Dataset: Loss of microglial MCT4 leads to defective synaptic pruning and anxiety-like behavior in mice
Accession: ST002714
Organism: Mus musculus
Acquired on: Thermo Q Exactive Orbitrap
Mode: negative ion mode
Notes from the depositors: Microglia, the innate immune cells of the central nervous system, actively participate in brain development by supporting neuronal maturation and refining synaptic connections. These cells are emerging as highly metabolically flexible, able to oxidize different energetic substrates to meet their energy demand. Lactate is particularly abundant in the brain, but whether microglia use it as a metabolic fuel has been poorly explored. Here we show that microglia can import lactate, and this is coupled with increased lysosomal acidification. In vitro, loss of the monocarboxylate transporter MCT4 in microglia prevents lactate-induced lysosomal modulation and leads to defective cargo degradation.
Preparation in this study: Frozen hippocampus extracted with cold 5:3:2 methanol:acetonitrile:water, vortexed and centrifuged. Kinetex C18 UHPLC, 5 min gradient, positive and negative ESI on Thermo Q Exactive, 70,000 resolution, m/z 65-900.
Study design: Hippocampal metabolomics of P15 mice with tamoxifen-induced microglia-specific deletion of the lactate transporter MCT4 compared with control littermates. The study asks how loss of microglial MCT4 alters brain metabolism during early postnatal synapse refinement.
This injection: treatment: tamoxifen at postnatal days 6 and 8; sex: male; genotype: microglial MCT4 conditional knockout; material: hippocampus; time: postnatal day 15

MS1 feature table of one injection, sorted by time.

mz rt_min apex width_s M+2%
167.019 1.09 4.5e3 4 -
137.045 1.09 4.4e3 13 -
216.991 1.09 4.3e3 16 -
202.996 1.09 4.2e3 21 -
158.958 1.09 4.2e3 11 -
176.959 1.09 3.9e3 4 -
93.000 1.09 3.9e3 7 -
174.946 1.10 2.7e4 36 -
98.970 1.10 1.3e4 34 -
69.016 1.10 8.1e3 51 -
84.020 1.10 5.4e3 27 -
260.902 1.11 5.0e3 12 -
138.018 1.11 4.7e3 32 -
99.990 1.12 7.6e3 5 -
202.979 1.12 3.7e3 3 -
120.961 1.12 3.2e3 3 -
135.030 1.14 1.2e4 11 -
206.949 1.14 5.0e3 4 -
74.960 1.15 4.2e3 6 -
113.034 1.16 6.4e4 54 -
135.893 1.16 1.6e4 34 -
196.901 1.16 9.8e3 23 -
156.004 1.16 5.1e3 38 -
95.979 1.17 4.3e4 48 -
154.946 1.17 2.6e4 49 -
166.983 1.17 9.0e3 52 -
274.883 1.17 4.1e3 6 -
224.952 1.17 4.0e3 5 -
129.029 1.18 1.3e4 52 -
99.924 1.18 1.3e4 60 -
184.937 1.18 9.1e3 46 -
94.028 1.18 9.0e3 39 -
178.962 1.18 7.4e3 32 -
116.932 1.18 5.1e3 13 -
155.902 1.18 5.0e3 25 -
134.895 1.18 3.9e3 4 -
116.024 1.18 3.8e3 8 -
98.972 1.18 3.6e3 12 -
318.929 1.18 3.4e3 3 -
136.890 1.19 4.0e4 35 -
132.922 1.19 1.4e4 37 -
96.983 1.19 8.4e3 32 -
254.959 1.19 7.1e3 23 -
196.894 1.19 6.7e3 26 -
192.919 1.19 5.6e3 25 -
288.947 1.19 4.1e3 4 -
176.933 1.19 4.0e3 6 -
194.946 1.19 3.0e3 4 -
96.976 1.20 2.4e4 48 -
100.002 1.20 1.9e4 60 -
131.045 1.20 7.5e3 28 -
140.034 1.20 5.0e3 31 -
182.988 1.20 3.3e3 3 -
102.018 1.20 2.0e4 53 -
232.058 1.20 9.2e3 11 -
240.870 1.20 7.0e3 34 -
116.924 1.20 6.9e3 11 -
204.063 1.20 6.0e3 12 -
170.056 1.20 4.4e3 10 -
223.117 1.20 4.0e3 6 -
118.013 1.20 3.3e3 6 -
191.856 1.20 3.3e3 4 -
288.898 1.21 5.4e3 35 -
147.044 1.22 1.5e4 9 -
354.061 1.22 8.2e3 34 -
124.039 1.22 6.1e3 50 -
98.954 1.22 4.6e3 21 -
93.000 1.22 4.1e3 7 -
188.980 1.22 3.9e3 7 -
83.049 1.22 3.2e3 4 -
154.011 1.22 3.0e3 6 -
156.954 1.23 4.8e3 33 -
112.003 1.23 4.5e3 21 -
130.094 1.23 3.9e3 11 -
164.963 1.23 3.4e3 4 -
208.949 1.23 2.9e3 5 -
171.923 1.24 3.2e3 3 -
116.931 1.25 5.6e3 22 -
244.982 1.25 4.5e3 18 -
144.110 1.26 3.8e3 13 -
227.041 1.26 3.8e3 7 -
73.039 1.27 1.1e4 45 -
156.920 1.27 1.0e4 42 -
217.013 1.27 4.0e3 8 -
252.925 1.27 3.9e3 12 -
178.984 1.27 3.0e3 5 -
85.003 1.28 5.2e4 51 -
144.974 1.28 5.1e3 13 -
256.910 1.28 4.4e3 17 -
162.917 1.28 4.1e3 3 -
200.910 1.28 3.7e3 4 -
80.024 1.28 3.3e3 7 -
135.030 1.29 1.0e4 5 -
100.998 1.31 6.1e4 4 -
99.990 1.32 9.2e3 6 -
83.000 1.32 3.8e3 5 -
186.899 1.32 3.8e3 6 -
211.904 1.32 3.5e3 8 -
171.076 1.32 3.9e3 15 -
151.039 1.32 3.8e3 3 -
